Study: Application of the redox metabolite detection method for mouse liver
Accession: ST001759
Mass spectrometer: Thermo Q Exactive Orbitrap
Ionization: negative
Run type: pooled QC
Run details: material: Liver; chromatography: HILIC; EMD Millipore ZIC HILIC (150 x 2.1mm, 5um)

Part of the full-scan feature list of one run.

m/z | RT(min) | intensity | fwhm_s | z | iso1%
153.017 | 8.68 | 1.2e5 | 27 | - | -
355.050 | 8.68 | 6.5e4 | 11 | - | -
312.172 | 8.68 | 5.8e4 | 6 | - | -
221.047 | 8.68 | 4.9e4 | 6 | - | -
122.033 | 8.68 | 4.8e4 | 10 | - | -
150.002 | 8.68 | 4.6e4 | 21 | - | -
377.002 | 8.68 | 3.6e4 | 14 | - | -
166.041 | 8.68 | 3.5e4 | 6 | - | -
300.039 | 8.68 | 3.4e4 | 4 | - | -
241.145 | 8.68 | 3.3e4 | 6 | - | -
114.020 | 8.68 | 3.2e4 | 7 | - | -
196.011 | 8.68 | 3.0e4 | 6 | - | -
472.064 | 8.68 | 2.9e4 | 6 | - | -
458.904 | 8.68 | 2.7e4 | 4 | - | -
372.102 | 8.68 | 2.7e4 | 10 | - | -
299.025 | 8.70 | 1.9e5 | 15 | 1 | 10
368.089 | 8.70 | 1.2e5 | 9 | - | -
283.030 | 8.70 | 2.1e5 | 25 | - | -
298.115 | 8.70 | 1.5e5 | 15 | 1 | 14
219.071 | 8.70 | 9.7e4 | 13 | - | -
388.082 | 8.70 | 9.1e4 | 3 | - | -
405.089 | 8.70 | 5.9e4 | 17 | - | -
360.123 | 8.70 | 4.1e4 | 6 | - | -
149.097 | 8.70 | 3.8e4 | 77 | - | -
234.158 | 8.70 | 3.0e4 | 4 | - | -
262.153 | 8.70 | 2.9e4 | 3 | - | -
245.013 | 8.70 | 2.8e4 | 9 | - | -
445.083 | 8.70 | 2.7e4 | 7 | - | -
401.111 | 8.72 | 3.0e4 | 6 | - | -
76.970 | 8.73 | 3.0e5 | 269 | - | -
547.168 | 8.73 | 2.3e5 | 16 | 1 | 27
111.009 | 8.73 | 2.3e5 | 16 | - | -
686.103 | 8.73 | 1.2e5 | 11 | 1 | 37
141.017 | 8.73 | 1.2e5 | 24 | - | -
143.556 | 8.73 | 1.0e5 | 12 | - | -
563.165 | 8.73 | 9.1e4 | 12 | - | -
394.081 | 8.73 | 8.5e4 | 6 | - | -
350.975 | 8.73 | 8.3e4 | 6 | - | -
369.028 | 8.73 | 7.9e4 | 12 | - | -
685.137 | 8.73 | 7.7e4 | 15 | - | -
229.987 | 8.73 | 7.4e4 | 6 | - | -
421.587 | 8.73 | 6.8e4 | 12 | - | -
191.067 | 8.73 | 6.3e4 | 19 | - | -
103.999 | 8.73 | 6.1e4 | 19 | - | -
287.512 | 8.73 | 5.9e4 | 8 | - | -
417.071 | 8.73 | 5.6e4 | 12 | - | -
413.076 | 8.73 | 5.2e4 | 7 | - | -
159.030 | 8.73 | 5.1e4 | 16 | - | -
463.093 | 8.73 | 4.9e4 | 20 | - | -
267.072 | 8.73 | 4.8e4 | 7 | - | -
309.174 | 8.73 | 4.7e4 | 6 | - | -
374.087 | 8.73 | 4.5e4 | 6 | - | -
141.019 | 8.73 | 4.4e4 | 21 | - | -
242.221 | 8.73 | 4.1e4 | 4 | - | -
179.989 | 8.73 | 4.0e4 | 7 | - | -
530.106 | 8.73 | 3.8e4 | 9 | - | -
137.025 | 8.73 | 3.3e4 | 12 | - | -
265.164 | 8.73 | 2.6e4 | 4 | - | -
339.074 | 8.75 | 2.7e5 | 6 | 1 | 14
359.120 | 8.75 | 2.4e5 | 17 | - | -
416.947 | 8.75 | 1.5e5 | 6 | 1 | 19
260.992 | 8.75 | 7.8e4 | 3 | - | -
338.078 | 8.75 | 7.8e4 | 5 | - | -
335.043 | 8.75 | 7.2e4 | 4 | - | -
412.091 | 8.75 | 4.8e4 | 6 | - | -
362.993 | 8.75 | 3.1e4 | 4 | - | -
323.079 | 8.75 | 3.6e5 | 4 | 1 | 8
176.044 | 8.75 | 2.0e5 | 15 | - | -
334.126 | 8.75 | 1.9e5 | 7 | 1 | 12
83.014 | 8.75 | 1.7e5 | 13 | - | -
169.992 | 8.75 | 1.6e5 | 6 | - | -
352.094 | 8.75 | 1.6e5 | 6 | - | -
426.937 | 8.75 | 1.5e5 | 4 | 1 | 21
152.989 | 8.75 | 1.3e5 | 6 | - | -
348.025 | 8.75 | 1.3e5 | 16 | - | -
397.080 | 8.75 | 1.2e5 | 6 | - | -
305.065 | 8.75 | 1.2e5 | 9 | - | -
163.074 | 8.75 | 1.1e5 | 13 | - | -
142.999 | 8.75 | 9.9e4 | 10 | - | -
351.074 | 8.75 | 9.2e4 | 4 | - | -
124.040 | 8.75 | 8.9e4 | 50 | - | -
90.971 | 8.75 | 8.3e4 | 12 | - | -
334.071 | 8.75 | 8.0e4 | 6 | - | -
322.083 | 8.75 | 7.3e4 | 4 | - | -
130.023 | 8.75 | 7.2e4 | 43 | - | -
195.020 | 8.75 | 6.7e4 | 13 | - | -
546.172 | 8.75 | 6.6e4 | 7 | - | -
394.068 | 8.75 | 6.5e4 | 11 | - | -
205.052 | 8.75 | 6.5e4 | 18 | - | -
308.981 | 8.75 | 6.5e4 | 4 | - | -
571.151 | 8.75 | 6.5e4 | 9 | - | -
313.061 | 8.75 | 6.2e4 | 17 | - | -
227.993 | 8.75 | 6.0e4 | 6 | - | -
707.117 | 8.75 | 5.9e4 | 10 | - | -
181.029 | 8.75 | 5.8e4 | 12 | - | -
282.033 | 8.75 | 4.8e4 | 15 | - | -
154.947 | 8.75 | 4.7e4 | 6 | - | -
275.013 | 8.75 | 4.7e4 | 4 | - | -
343.967 | 8.75 | 4.6e4 | 3 | - | -
295.885 | 8.75 | 4.6e4 | 6 | - | -
